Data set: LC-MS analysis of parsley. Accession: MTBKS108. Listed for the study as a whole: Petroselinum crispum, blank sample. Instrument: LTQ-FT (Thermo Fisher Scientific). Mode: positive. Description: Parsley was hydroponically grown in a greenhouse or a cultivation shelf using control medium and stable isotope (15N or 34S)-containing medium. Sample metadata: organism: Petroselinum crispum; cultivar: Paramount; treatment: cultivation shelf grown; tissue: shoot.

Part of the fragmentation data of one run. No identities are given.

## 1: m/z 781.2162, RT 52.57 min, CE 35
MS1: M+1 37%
mass;rel_int
286.0953;14
287.1042;5
301.1539;72
302.1573;38
463.0558;6
464.2986;9
506.2582;6
534.2507;9
549.1751;71
550.2242;100

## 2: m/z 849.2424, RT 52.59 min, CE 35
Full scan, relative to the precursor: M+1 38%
mass;rel_int
271.1047;43
433.2131;6
519.1617;100
520.1250;6
565.2376;5
583.2718;6
787.1924;12
813.2237;4
831.1987;47
832.3149;5

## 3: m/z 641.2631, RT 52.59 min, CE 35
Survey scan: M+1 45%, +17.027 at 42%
mass;rel_int
303.1324;54
338.8353;22
345.2748;19
465.3289;100
476.2059;21
507.8929;21
597.4649;34
609.4164;33
622.4097;82
623.2875;95

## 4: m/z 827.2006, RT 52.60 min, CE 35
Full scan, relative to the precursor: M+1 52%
mass;rel_int
271.0689;73
291.0890;4
301.0460;4
433.0549;6
519.2265;100
561.2195;3
579.1951;11
651.3297;5
808.1484;3
809.2906;5

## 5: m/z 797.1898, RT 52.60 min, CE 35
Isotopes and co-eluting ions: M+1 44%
mass;rel_int
261.0195;4
271.0812;55
272.0891;32
433.1536;4
434.2496;5
519.1909;63
520.1898;100
521.1788;23
550.1729;7
652.2350;5

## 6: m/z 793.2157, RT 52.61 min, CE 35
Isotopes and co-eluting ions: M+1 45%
mass;rel_int
271.0551;100
433.0018;7
519.0651;83
519.9000;3
543.5161;3
545.2471;7
748.2973;3
749.5670;3
774.6938;7
775.5001;10

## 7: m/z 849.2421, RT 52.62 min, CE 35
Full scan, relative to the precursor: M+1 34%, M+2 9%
mass;rel_int
271.0909;48
433.0829;7
519.1564;100
565.3162;7
583.2853;4
601.2416;3
787.2750;16
813.3246;5
831.2114;47

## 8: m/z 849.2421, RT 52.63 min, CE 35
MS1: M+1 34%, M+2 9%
mass;rel_int
271.0343;42
272.0781;4
433.2170;6
519.1600;100
520.2701;8
565.2588;6
583.1564;5
787.1785;13
831.1812;42
832.3316;8

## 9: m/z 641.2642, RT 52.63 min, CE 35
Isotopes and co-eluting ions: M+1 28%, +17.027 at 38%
mass;rel_int
302.2493;18
303.1514;45
339.1580;30
412.3817;19
465.4578;56
597.3003;61
604.9453;21
609.5079;34
622.5483;100
623.4142;79

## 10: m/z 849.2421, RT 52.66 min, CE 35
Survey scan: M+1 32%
mass;rel_int
271.1484;53
433.0997;9
519.2242;100
539.2155;3
565.2491;8
583.2007;8
787.1063;17
813.0727;6
830.5659;5
831.1913;47

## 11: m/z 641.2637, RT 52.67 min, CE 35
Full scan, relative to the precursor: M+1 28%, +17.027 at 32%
mass;rel_int
302.2719;21
303.1628;34
465.3491;46
479.2217;22
507.1274;29
508.2813;39
597.4343;42
609.2695;49
622.4189;81
623.3294;100

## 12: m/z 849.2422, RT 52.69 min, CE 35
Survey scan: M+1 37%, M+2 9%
mass;rel_int
271.1006;61
433.0608;6
475.2997;3
519.1462;100
565.3008;7
583.2533;7
601.3240;6
787.2238;15
830.5229;6
831.3217;49

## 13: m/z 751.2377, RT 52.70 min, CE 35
mass;rel_int
233.0903;3
258.0068;6
271.1429;47
286.0960;13
301.1085;100
463.2167;51
503.2905;8
519.1986;44
589.3023;9
733.3547;3

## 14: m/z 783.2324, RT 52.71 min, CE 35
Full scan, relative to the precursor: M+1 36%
mass;rel_int
301.2370;86
302.2414;79
465.1141;24
549.2307;57
550.2457;73
551.1763;100
738.4244;37
739.4592;29
764.5840;40
765.5746;22

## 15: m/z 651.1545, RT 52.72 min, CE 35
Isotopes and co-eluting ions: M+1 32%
mass;rel_int
271.0572;100
403.1977;2
433.2221;5
475.1769;3
519.2399;58
565.1809;5

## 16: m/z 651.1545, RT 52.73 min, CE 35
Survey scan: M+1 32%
mass;rel_int
271.0978;100
272.0879;12
433.1545;5
475.1736;3
519.1294;61
520.1157;13
565.1480;5

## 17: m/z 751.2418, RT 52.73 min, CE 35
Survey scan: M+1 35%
mass;rel_int
258.0270;6
271.1406;41
286.1450;11
301.1169;100
433.1675;2
463.2102;45
503.2978;6
519.1998;37
589.2209;11
733.3825;3

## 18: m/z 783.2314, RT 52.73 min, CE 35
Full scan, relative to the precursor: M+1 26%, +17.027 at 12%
mass;rel_int
287.2828;25
301.1319;75
302.1554;47
549.2508;36
551.2331;100
592.9109;30
620.6172;39
739.5703;30
764.4359;41
765.5888;31

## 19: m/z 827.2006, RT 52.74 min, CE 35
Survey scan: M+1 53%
mass;rel_int
271.0624;95
272.1099;12
301.1461;10
519.1578;100
520.1985;32
549.1386;15
579.1534;12
580.2604;10
809.4828;9
810.4254;8

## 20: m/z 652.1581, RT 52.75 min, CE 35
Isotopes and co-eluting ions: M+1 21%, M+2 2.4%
mass;rel_int
271.0878;100
272.0848;14
403.2032;2
433.0630;5
475.2074;3
519.1436;60
520.1546;16
565.1135;5

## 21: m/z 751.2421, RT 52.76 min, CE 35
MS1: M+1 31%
mass;rel_int
258.1978;4
271.0776;34
286.0489;12
301.0960;100
433.1768;2
463.1927;41
503.2347;4
519.1727;27
589.3084;10
733.2634;3

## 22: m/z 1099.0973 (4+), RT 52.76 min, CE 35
mass;rel_int
1015.6709;42
1053.4236;41
1132.9034;67
1168.2954;39
1185.6996;58
1235.4746;43
1278.1055;86
1327.0692;41
1364.9778;100
1407.6388;86

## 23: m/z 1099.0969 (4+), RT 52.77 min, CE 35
mass;rel_int
1053.5115;51
1133.0448;86
1168.2200;73
1185.4636;50
1235.4520;73
1278.1139;100
1364.6552;76
1365.3754;65
1407.4318;62
1408.1990;47

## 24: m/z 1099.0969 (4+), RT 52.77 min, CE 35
mass;rel_int
1072.3992;40
1133.0447;74
1138.9756;51
1167.8486;44
1185.6558;76
1235.3118;48
1278.1425;100
1327.0219;64
1364.6624;94
1407.3153;72

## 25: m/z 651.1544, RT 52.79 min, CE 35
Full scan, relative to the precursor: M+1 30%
mass;rel_int
271.0919;100
272.0959;12
433.1757;4
475.1932;4
519.1653;59
520.2262;13
565.1052;6

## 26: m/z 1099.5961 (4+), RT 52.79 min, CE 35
mass;rel_int
1053.2272;67
1132.9069;71
1167.9060;73
1185.3860;50
1235.1072;55
1277.7832;53
1278.4757;55
1364.4069;56
1365.1891;100
1407.9672;51

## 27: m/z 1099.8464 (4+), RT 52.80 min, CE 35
mass;rel_int
980.6431;36
1053.5914;47
1072.3120;38
1133.1189;99
1168.2021;42
1235.7236;56
1278.4491;95
1327.5372;51
1365.3473;100
1407.5521;67

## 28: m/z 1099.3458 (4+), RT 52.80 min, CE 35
mass;rel_int
1053.2876;82
1072.3027;39
1132.8329;100
1162.1011;39
1167.8711;48
1185.7576;46
1235.2832;86
1327.1047;66
1364.9031;55
1407.4846;45

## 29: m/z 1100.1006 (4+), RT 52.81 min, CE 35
mass;rel_int
1053.5127;49
1133.2004;73
1139.1774;35
1168.2714;51
1185.9318;46
1235.4996;49
1278.5818;73
1327.3536;55
1365.0724;100
1407.7361;72

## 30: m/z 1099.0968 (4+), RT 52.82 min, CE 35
mass;rel_int
1053.2511;47
1133.3119;54
1167.6433;38
1191.6129;58
1235.1198;41
1278.1133;100
1327.5023;33
1364.4796;60
1365.1136;53
1407.5961;81

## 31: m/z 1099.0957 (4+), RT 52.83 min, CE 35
mass;rel_int
1133.2573;66
1168.0479;68
1186.0570;39
1227.1001;32
1235.2104;46
1278.2239;100
1327.1329;62
1364.4675;38
1365.1560;78
1407.5231;75

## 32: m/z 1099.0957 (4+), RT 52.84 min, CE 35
mass;rel_int
1053.1577;86
1072.2905;26
1132.7737;48
1167.7750;41
1185.7524;43
1235.4453;59
1277.9824;51
1327.0630;44
1364.7277;37
1407.5640;100

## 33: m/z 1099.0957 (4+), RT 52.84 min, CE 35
mass;rel_int
1053.4238;43
1133.2675;71
1168.2212;63
1185.8235;35
1191.9438;31
1235.4922;37
1278.3401;72
1327.3948;61
1365.1150;100
1407.8148;65

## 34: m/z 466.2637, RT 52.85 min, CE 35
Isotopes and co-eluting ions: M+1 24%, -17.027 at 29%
mass;rel_int
220.9732;19
233.1791;20
251.1096;39
257.1605;31
258.9785;34
269.1248;64
287.0647;80
294.8687;100
317.2608;19
448.2610;36

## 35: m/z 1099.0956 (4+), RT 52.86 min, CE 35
mass;rel_int
1053.5076;53
1133.1329;83
1168.2114;70
1185.9680;51
1235.2816;39
1277.9786;50
1278.6077;79
1327.3281;63
1365.1206;100
1407.7870;78

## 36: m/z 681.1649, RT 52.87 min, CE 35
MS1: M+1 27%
mass;rel_int
258.0858;3
286.0962;8
301.0860;100
433.1934;2
463.2035;6
505.2808;5
549.1916;48
594.5477;2
595.2593;6
648.0328;3

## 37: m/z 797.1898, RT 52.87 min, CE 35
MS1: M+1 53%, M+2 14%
mass;rel_int
261.0770;3
271.0978;68
403.1556;4
433.1393;3
519.2138;100
549.2710;17
651.0689;4
764.1674;4
778.4824;7
779.1830;8

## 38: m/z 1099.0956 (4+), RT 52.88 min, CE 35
mass;rel_int
1053.3218;30
1133.3917;84
1139.4198;29
1168.1980;44
1185.8781;38
1235.7629;51
1278.6890;72
1327.5627;59
1365.2791;100
1408.0953;75

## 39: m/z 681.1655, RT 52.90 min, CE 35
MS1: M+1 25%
mass;rel_int
258.1508;4
286.1253;10
301.1141;100
419.1610;3
463.0562;5
505.3322;4
549.2021;53
595.1502;5
621.1558;3
637.1520;3

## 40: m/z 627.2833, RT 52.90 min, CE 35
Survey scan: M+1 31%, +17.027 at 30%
mass;rel_int
379.1984;19
504.2863;21
506.2252;21
541.0204;15
581.3289;19
582.3979;34
583.5291;45
608.6161;74
609.3766;100
610.6582;16

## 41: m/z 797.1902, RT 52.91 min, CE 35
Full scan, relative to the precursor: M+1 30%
mass;rel_int
260.9742;6
271.1187;82
403.0954;4
433.1440;5
519.2341;100
548.5571;2
549.2721;13
650.9564;4
778.6251;9
779.5589;3

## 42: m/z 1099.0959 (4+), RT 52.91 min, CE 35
mass;rel_int
1053.8020;33
1133.3676;73
1168.3689;65
1185.9092;40
1191.9661;31
1235.6007;40
1278.6487;69
1327.7203;46
1365.2574;100
1407.9158;81

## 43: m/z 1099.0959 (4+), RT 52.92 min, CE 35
mass;rel_int
936.2805;29
993.4702;42
1006.6642;100
1052.9410;51
1080.4792;39
1177.4509;38
1277.8359;31
1326.9409;91
1392.0057;30
1407.2141;30

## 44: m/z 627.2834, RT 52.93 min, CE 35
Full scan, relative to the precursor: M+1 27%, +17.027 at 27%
mass;rel_int
379.2459;10
451.4388;15
506.2842;11
560.8901;15
582.5169;42
583.4841;51
608.5278;39
609.4292;100
610.8721;11
617.8333;11

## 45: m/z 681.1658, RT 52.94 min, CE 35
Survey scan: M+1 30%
mass;rel_int
258.0909;2
286.0827;11
301.1099;100
419.1937;2
463.2568;6
505.2672;4
549.1516;49
595.0164;8
621.2791;3
648.3868;3

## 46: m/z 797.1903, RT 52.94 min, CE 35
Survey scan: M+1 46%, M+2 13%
mass;rel_int
261.0754;5
271.0910;87
313.1957;6
403.1663;3
433.1929;3
519.1208;100
549.2916;18
752.7770;3
778.3926;5
779.3552;7

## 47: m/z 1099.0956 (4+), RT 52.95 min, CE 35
mass;rel_int
1053.4033;31
1133.3052;71
1168.2787;58
1185.9351;35
1191.9305;36
1235.7736;41
1278.5051;95
1327.4181;46
1365.2134;100
1407.8500;60

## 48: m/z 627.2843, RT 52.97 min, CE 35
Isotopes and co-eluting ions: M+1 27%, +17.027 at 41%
mass;rel_int
361.2816;12
450.3528;11
451.4228;34
582.6996;28
583.5085;42
591.4194;11
595.3844;13
602.4198;11
608.5463;42
609.3870;100

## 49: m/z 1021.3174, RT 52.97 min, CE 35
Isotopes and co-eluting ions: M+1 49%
mass;rel_int
519.1829;39
691.2945;4
709.2678;4
727.1827;6
813.2856;9
921.1727;3
939.2081;21
957.2225;25
975.2086;100
1003.2302;3

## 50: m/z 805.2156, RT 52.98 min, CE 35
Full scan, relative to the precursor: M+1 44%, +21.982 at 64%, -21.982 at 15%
mass;rel_int
271.0749;69
433.0731;12
475.1742;2
519.1346;100
521.1868;3
539.2918;2
557.2049;11
561.2245;3
719.0933;3
787.4496;5

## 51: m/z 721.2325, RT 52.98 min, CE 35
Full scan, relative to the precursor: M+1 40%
mass;rel_int
271.0436;100
272.0881;14
433.1362;17
519.1196;24
520.3320;16
544.9659;4
545.6020;5
559.3015;22
677.2630;5
702.9686;8

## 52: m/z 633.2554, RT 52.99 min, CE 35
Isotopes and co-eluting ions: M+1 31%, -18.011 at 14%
mass;rel_int
485.3286;8
486.3471;2
597.3137;43
615.2480;100

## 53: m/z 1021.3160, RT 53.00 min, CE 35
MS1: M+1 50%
mass;rel_int
519.1698;36
561.2526;3
691.2354;4
727.2690;7
813.3588;6
921.3571;4
939.1843;19
957.3153;22
975.2290;100
1003.4259;3

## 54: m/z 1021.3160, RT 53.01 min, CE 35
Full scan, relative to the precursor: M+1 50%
mass;rel_int
519.1874;37
561.2482;3
691.2886;4
709.3541;3
727.2195;5
813.2664;8
921.2385;3
939.2534;22
957.2729;23
975.1725;100

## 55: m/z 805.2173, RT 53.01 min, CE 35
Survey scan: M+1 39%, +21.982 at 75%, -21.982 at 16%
mass;rel_int
271.1572;66
433.2540;11
475.1772;3
519.1974;100
557.3519;13
719.2304;5
786.4235;5
787.2620;8

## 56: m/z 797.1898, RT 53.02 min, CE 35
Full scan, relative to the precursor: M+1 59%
mass;rel_int
271.0529;100
272.0086;40
403.2350;5
519.1348;72
520.2314;46
549.1421;17
550.2257;15
663.3181;7
779.3930;13
780.4670;10

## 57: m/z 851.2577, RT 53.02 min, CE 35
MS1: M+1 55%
mass;rel_int
271.0486;90
272.1085;6
433.2352;10
519.1517;100
520.1336;11
585.2105;3
603.3198;8
765.3554;3
832.3420;7
833.0502;6

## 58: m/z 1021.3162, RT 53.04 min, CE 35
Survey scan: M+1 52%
mass;rel_int
519.2347;40
561.2432;4
691.2802;4
709.2903;4
727.3831;6
813.2832;10
939.2230;22
957.2720;26
974.6757;4
975.3331;100

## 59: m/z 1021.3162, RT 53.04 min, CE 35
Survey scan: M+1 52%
mass;rel_int
519.1652;37
561.1781;3
691.2479;3
709.2485;4
727.2382;6
813.2329;8
921.3276;4
939.2731;22
957.2493;24
975.2074;100

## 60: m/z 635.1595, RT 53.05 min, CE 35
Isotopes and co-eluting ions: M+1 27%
mass;rel_int
255.0922;100
301.1153;3
417.2144;5
459.2044;4
503.1553;87
549.0771;5
598.3192;20
599.3369;5
616.3414;50
617.4679;10

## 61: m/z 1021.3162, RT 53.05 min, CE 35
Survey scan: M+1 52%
mass;rel_int
519.1780;18
520.1823;23
710.3182;3
728.2242;5
814.2251;5
922.1859;3
940.1624;22
958.2787;21
975.4443;10
976.1841;100

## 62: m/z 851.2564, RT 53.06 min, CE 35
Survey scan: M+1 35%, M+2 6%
mass;rel_int
271.0559;95
272.1553;5
313.0493;5
433.2070;12
519.1356;100
520.1146;12
603.3583;10
765.2604;3
832.3451;8
833.4013;13

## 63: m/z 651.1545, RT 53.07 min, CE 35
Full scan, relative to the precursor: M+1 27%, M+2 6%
mass;rel_int
271.0865;100
433.1107;6
475.2876;3
519.2217;59
565.1779;6

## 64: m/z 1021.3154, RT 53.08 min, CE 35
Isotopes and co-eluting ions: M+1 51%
mass;rel_int
519.1608;37
561.2666;3
691.3497;4
709.3556;3
727.3535;7
813.1531;8
921.3149;3
939.2645;21
957.2833;23
975.2340;100

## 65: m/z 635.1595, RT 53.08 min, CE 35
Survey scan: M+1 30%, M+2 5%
mass;rel_int
255.0405;100
301.1637;3
417.1647;5
459.1116;2
503.2291;87
549.1811;4
598.3159;10
599.4125;2
616.3008;26
617.3934;8

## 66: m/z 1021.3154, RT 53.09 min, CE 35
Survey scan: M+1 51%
mass;rel_int
519.1676;18
520.2299;18
710.4293;3
728.3593;4
814.2173;7
939.3107;3
940.2577;19
958.1729;20
976.1833;100
977.2438;3

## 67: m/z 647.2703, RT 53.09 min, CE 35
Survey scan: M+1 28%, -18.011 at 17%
mass;rel_int
524.3475;8
585.2748;43
597.3648;9
601.3437;8
602.5473;32
603.4473;35
611.4185;18
615.3248;12
628.3445;39
629.3204;100

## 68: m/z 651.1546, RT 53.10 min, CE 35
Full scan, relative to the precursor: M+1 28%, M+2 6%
mass;rel_int
271.0726;100
403.2275;2
433.0792;5
475.2935;3
519.2342;60
565.2652;5

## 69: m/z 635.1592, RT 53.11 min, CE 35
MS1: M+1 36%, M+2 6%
mass;rel_int
255.0691;100
301.1604;2
417.0588;5
459.1686;3
503.1658;90
549.1523;3
598.3671;7
599.4431;2
616.3591;17
617.2961;5

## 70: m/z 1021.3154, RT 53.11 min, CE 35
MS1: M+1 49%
mass;rel_int
519.1926;18
520.1602;19
710.3367;3
728.3076;5
814.2683;8
939.6381;3
940.2816;18
957.5167;3
958.2838;22
976.1299;100

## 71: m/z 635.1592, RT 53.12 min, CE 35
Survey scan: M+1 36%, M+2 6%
mass;rel_int
255.0670;100
256.1546;15
301.1725;2
387.2162;2
417.1448;5
459.2654;3
503.1589;91
504.2712;19
549.1544;5
617.2864;4

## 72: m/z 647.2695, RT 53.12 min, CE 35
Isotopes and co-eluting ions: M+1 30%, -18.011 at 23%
mass;rel_int
561.3945;8
585.1818;37
602.3867;12
603.2915;54
611.3126;14
615.3182;18
618.9095;7
619.7717;7
628.4811;38
629.3138;100

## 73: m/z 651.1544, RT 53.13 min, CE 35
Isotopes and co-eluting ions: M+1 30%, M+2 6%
mass;rel_int
271.0822;100
433.1286;5
475.2479;3
519.1422;59
565.0637;5

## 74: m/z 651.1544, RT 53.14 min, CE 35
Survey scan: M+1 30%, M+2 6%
mass;rel_int
271.0868;100
272.1169;14
403.1380;2
433.1691;4
475.1562;3
519.1786;59
520.1814;13
565.0795;4

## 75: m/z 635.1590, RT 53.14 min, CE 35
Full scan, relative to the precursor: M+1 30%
mass;rel_int
255.0281;100
256.1175;14
301.1225;2
387.1169;2
417.0984;6
459.1651;3
503.1541;95
504.1870;23
549.1843;5
617.3162;4

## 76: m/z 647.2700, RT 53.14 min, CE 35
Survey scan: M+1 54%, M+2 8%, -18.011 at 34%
mass;rel_int
480.3012;6
561.2929;9
585.3673;43
602.3021;17
603.2950;57
611.4103;14
614.0690;13
615.4210;13
628.3645;28
629.3495;100

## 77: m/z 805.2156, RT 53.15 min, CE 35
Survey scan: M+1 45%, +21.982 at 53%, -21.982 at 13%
mass;rel_int
271.0622;67
313.1910;4
433.2649;7
475.1799;5
519.1674;100
539.3091;3
557.1782;21
719.1669;4
786.4443;3
787.2289;7

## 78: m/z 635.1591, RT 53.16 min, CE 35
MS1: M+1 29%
mass;rel_int
255.0516;100
256.1552;14
387.1906;2
417.1294;5
459.2467;3
503.1795;94
504.2209;20
549.1635;5
617.1962;3

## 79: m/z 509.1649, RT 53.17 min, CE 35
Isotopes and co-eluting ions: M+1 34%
mass;rel_int
189.1372;4
243.1391;97
261.1112;100
346.7665;6
455.0379;3
463.4099;6
465.3251;6
473.0899;51
490.4391;21
491.2424;86

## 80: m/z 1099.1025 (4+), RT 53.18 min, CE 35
mass;rel_int
980.7917;33
1072.4908;93
1132.9170;38
1133.7317;30
1168.1140;100
1235.8848;38
1278.3813;50
1327.5420;67
1365.1074;90
1407.7780;82

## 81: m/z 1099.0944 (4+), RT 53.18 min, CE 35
mass;rel_int
1053.3779;84
1133.1252;83
1168.1393;69
1185.7915;68
1235.5610;61
1278.2010;100
1327.5360;59
1365.3187;43
1407.2639;40
1407.9408;47

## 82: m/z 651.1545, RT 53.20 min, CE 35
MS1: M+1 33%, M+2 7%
mass;rel_int
271.1260;100
272.0822;13
403.1321;3
433.0732;4
475.1271;3
519.1492;59
520.2123;12
565.1855;7

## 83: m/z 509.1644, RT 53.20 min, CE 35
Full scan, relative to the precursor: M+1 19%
mass;rel_int
243.1503;89
261.1340;100
449.0099;3
455.0930;4
463.3039;7
465.4598;4
472.4578;10
473.0768;49
490.4707;23
491.2261;69

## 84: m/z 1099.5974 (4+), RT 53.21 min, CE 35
mass;rel_int
980.7971;21
1053.2712;100
1133.3033;29
1168.1101;61
1186.0890;42
1235.6604;34
1278.2336;76
1327.3052;45
1365.0946;64
1407.4021;43

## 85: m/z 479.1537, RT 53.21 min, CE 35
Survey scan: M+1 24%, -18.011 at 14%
mass;rel_int
174.9998;12
231.1183;65
317.2136;61
331.2354;100
347.2227;38
434.2084;14
435.2188;30
449.1211;28
460.3272;29
461.2908;44

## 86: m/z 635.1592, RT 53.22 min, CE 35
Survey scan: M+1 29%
mass;rel_int
255.0725;77
256.0518;71
257.1251;9
417.0649;3
418.1734;4
460.2334;4
503.3466;34
504.2017;100
505.1694;21
550.1301;6

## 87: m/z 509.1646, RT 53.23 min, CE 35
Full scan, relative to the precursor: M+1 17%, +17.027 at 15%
mass;rel_int
243.1866;90
261.1568;100
455.1500;9
463.3885;12
464.7491;7
465.4891;6
473.1270;59
490.4056;27
491.1392;81
500.0600;6

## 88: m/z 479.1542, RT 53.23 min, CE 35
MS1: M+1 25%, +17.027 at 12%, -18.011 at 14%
mass;rel_int
174.9819;12
231.1239;82
317.1746;51
331.2653;100
347.2291;32
434.2476;15
435.4301;18
449.2111;31
460.4261;20
461.3061;41

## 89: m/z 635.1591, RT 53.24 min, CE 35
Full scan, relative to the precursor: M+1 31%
mass;rel_int
255.0642;74
256.0783;76
257.1223;8
388.2994;3
417.3070;3
418.1074;4
503.3392;30
504.2116;100
505.1708;21
550.1988;5

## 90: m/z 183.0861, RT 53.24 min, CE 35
mass;rel_int
69.0642;3
99.0379;2
110.9876;3
128.9820;9
137.0159;9
141.9357;16
147.0284;49
164.9680;100

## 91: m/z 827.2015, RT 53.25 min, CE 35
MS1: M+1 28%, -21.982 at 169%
mass;rel_int
271.0771;13
286.0262;7
301.1258;68
433.2162;6
463.1160;7
519.1717;19
549.1945;100
579.2193;11
681.1699;5
808.6258;5

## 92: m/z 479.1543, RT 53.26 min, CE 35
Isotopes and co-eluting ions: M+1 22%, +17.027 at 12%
mass;rel_int
175.0378;12
231.1148;71
317.2020;47
331.2492;100
347.1599;38
434.2423;19
435.3423;24
449.1360;54
460.4048;17
461.3242;35

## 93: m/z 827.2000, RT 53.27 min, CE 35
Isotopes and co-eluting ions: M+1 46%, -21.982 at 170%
mass;rel_int
258.0644;5
271.1066;15
286.0674;5
301.0911;67
433.2296;5
463.1784;6
519.2090;24
549.1732;100
579.2404;9
681.2762;5

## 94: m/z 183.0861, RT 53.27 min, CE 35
mass;rel_int
68.9751;3
99.0211;2
110.9863;3
128.9664;9
137.1259;9
141.8473;12
146.9529;53
164.9736;100

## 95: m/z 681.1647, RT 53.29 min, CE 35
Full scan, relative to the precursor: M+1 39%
mass;rel_int
258.1739;4
286.0718;10
301.1737;100
433.2614;3
463.2173;6
505.2007;6
531.2655;2
549.1699;50
595.2414;7
663.3120;2

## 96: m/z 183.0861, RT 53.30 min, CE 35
mass;rel_int
68.9929;4
99.0251;3
111.0604;3
123.0430;2
129.0153;9
137.0865;13
141.9120;14
146.9681;54
165.0013;100

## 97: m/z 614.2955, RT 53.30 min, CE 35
mass;rel_int
437.2375;37
438.3025;12
449.3487;15
467.3290;100
569.5308;30
570.4976;14
577.4212;10
578.4161;9
595.4255;71
596.4073;28

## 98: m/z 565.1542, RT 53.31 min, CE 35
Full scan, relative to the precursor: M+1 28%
mass;rel_int
271.1071;100
317.1591;3
403.2148;4
433.1056;41
547.2792;2

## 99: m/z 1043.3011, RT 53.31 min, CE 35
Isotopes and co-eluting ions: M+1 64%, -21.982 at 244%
mass;rel_int
433.1669;9
517.3416;8
519.1981;91
561.1460;4
795.2489;5
796.6548;8
797.2659;100
957.3519;6
998.5393;5
1025.2986;9

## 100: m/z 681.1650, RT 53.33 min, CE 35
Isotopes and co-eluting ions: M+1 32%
mass;rel_int
257.9642;3
286.0822;7
301.0813;100
343.1552;2
433.1979;3
463.1764;5
505.1372;4
549.1198;48
595.2032;5

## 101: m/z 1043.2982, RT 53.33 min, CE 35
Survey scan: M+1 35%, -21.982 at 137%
mass;rel_int
313.1111;5
379.2875;4
433.1872;6
517.2819;6
519.1277;75
549.1884;6
797.2362;100
957.2465;5
999.3696;5
1025.4115;12

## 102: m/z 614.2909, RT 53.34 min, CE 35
mass;rel_int
437.2520;29
438.2710;11
449.3898;24
467.3163;100
551.4119;8
569.4550;37
570.4771;10
577.4435;12
595.4219;49
596.4186;24

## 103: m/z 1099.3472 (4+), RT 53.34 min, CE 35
mass;rel_int
1132.9783;55
1139.1497;32
1167.8372;43
1185.9645;40
1191.7435;34
1235.4938;39
1278.2648;93
1326.8147;38
1364.9564;100
1407.7740;60

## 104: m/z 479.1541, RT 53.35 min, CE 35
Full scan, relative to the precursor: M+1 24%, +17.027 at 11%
mass;rel_int
232.1341;35
331.1592;100
332.2295;21
347.1675;27
348.1910;21
435.2053;27
448.9135;19
450.2043;28
462.3553;53
463.3028;27

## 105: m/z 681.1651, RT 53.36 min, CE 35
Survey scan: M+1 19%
mass;rel_int
258.0399;3
286.1094;11
301.1341;100
433.2689;3
463.1212;4
505.2833;3
531.1306;3
549.2186;56
595.2532;8
648.2736;2

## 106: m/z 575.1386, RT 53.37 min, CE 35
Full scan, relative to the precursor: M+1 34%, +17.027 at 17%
mass;rel_int
215.1311;19
413.2694;69
530.7128;38
531.5361;22
537.3417;27
545.4794;27
546.5771;17
556.5046;100
557.3182;91
558.4434;16

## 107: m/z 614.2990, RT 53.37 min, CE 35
mass;rel_int
289.2000;6
437.2480;28
438.2771;13
449.3199;19
467.3029;100
480.2218;7
569.4457;18
570.4067;10
595.3774;36
596.4766;22

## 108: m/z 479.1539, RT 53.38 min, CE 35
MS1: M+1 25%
mass;rel_int
232.2164;37
315.2470;23
331.2401;100
347.1136;22
435.2955;19
436.2379;25
449.0679;22
461.2193;23
462.2809;62
463.4288;29

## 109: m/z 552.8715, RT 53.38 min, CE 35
mass;rel_int
303.0638;25
304.1993;53
421.3580;19
479.6964;14
509.4885;25
520.1746;14
534.3959;100
535.2694;41
537.2381;15
543.4291;20

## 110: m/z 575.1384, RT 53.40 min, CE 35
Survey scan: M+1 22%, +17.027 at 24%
mass;rel_int
308.1484;20
412.4828;17
443.1902;21
475.3745;19
502.4850;20
529.2930;23
539.3451;28
556.1575;51
557.3479;100
565.3998;19

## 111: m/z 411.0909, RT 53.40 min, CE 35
mass;rel_int
145.0069;7
162.9585;100
181.0128;5
307.1105;15
392.2438;4
393.2104;15

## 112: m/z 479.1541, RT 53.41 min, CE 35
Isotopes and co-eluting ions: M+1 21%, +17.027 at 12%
mass;rel_int
231.1709;29
232.1134;18
315.2522;39
331.1477;75
332.3122;21
347.1422;21
436.3342;20
450.1094;18
461.1917;25
462.3037;100

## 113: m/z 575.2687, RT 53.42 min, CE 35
mass;rel_int
381.7112;15
395.2587;18
411.0876;30
412.3123;14
413.3126;32
539.3264;20
546.6736;27
556.4924;51
557.3670;100
565.7485;24

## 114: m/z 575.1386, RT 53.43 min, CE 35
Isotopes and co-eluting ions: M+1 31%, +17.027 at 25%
mass;rel_int
399.3547;24
413.3006;28
441.2079;30
538.4648;32
539.4776;24
547.1649;25
555.8278;35
556.4969;100
557.3017;95
565.8931;27

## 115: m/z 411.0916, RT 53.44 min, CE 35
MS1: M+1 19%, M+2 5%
mass;rel_int
126.9085;2
135.0459;2
144.9535;5
162.9725;100
181.0042;5
307.0832;11
392.6844;7
393.3379;12

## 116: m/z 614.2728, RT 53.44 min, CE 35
mass;rel_int
308.1189;5
364.3341;4
437.2320;19
438.3080;8
449.2559;26
467.2728;100
539.2823;4
569.4348;11
595.4268;23
596.5067;10

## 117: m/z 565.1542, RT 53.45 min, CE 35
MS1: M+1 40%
mass;rel_int
271.0466;100
403.2117;5
433.0875;45
547.4628;3

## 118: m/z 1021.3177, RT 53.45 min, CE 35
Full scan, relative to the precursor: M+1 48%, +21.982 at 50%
mass;rel_int
519.1973;63
727.4281;6
858.5430;9
890.1852;18
939.3658;16
957.2061;22
975.2510;100
977.5752;11
1002.5038;16
1003.3464;15
